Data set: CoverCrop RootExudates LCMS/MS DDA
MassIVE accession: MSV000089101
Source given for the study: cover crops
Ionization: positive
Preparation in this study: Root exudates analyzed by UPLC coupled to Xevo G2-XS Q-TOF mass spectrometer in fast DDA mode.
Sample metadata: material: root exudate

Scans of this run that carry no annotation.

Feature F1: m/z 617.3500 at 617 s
195.1232:52
291.2379:48
341.2603:75
368.1836:83
385.0279:98
408.1781:58
430.0298:83
495.1146:42
559.2183:52
596.8282:100

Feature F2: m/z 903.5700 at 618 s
465.2141:2
487.2199:3
619.8040:2
719.3373:2
719.3585:5
777.8226:2
810.3603:3
818.1215:3
901.1614:2
903.5669:100

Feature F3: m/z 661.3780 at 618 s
133.0843:59
164.9898:65
273.1268:50
337.2296:72
357.1987:52
371.1438:50
430.1089:87
535.1221:59
576.8611:59
580.0666:100

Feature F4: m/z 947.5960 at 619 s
347.0408:9
531.7841:6
617.3802:6
677.4483:5
736.3259:22
750.5692:5
785.4365:8
826.9497:5
865.9757:5
947.5851:100

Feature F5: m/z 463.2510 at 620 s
250.1822:53
251.1502:49
253.2111:85
282.2243:51
294.1908:72
302.1841:53
311.2493:100
371.1553:60
406.2755:55
423.2637:89

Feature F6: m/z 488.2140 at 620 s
130.0459:7
172.0089:10
216.9159:11
328.1993:9
355.1486:10
365.1369:50
365.1527:100
366.1487:16
406.8831:13
415.2165:8

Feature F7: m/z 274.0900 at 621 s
105.0700:17
115.0491:17
189.1422:24
202.0842:19
205.1089:31
213.0937:18
219.1117:27
225.8815:47
232.1294:37
259.1381:100

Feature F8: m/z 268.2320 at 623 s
88.0745:15
102.0898:10
108.0949:5
116.1106:8
186.1848:100
186.1973:38
187.1870:17

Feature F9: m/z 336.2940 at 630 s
69.0705:28
81.0714:30
93.0717:27
95.0868:100
107.0877:37
109.1028:93
121.0986:22
123.1151:23
149.1334:33
301.2953:39

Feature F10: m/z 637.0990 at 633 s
243.1281:47
292.2365:47
427.3896:51
436.1776:47
469.2498:100
472.7668:51
568.1823:78
592.4771:61
596.3577:49
608.3470:49

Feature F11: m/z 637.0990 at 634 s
201.0892:53
210.1257:36
297.1564:27
318.9083:100
392.0934:27
439.2038:73
488.3708:29
519.9604:27
579.2117:42
591.2820:27

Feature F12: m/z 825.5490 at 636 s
142.1760:12
420.4473:12
602.4370:6
610.0334:9
625.1930:6
672.7569:6
695.3570:8
811.9451:8
816.9119:7
825.5560:100
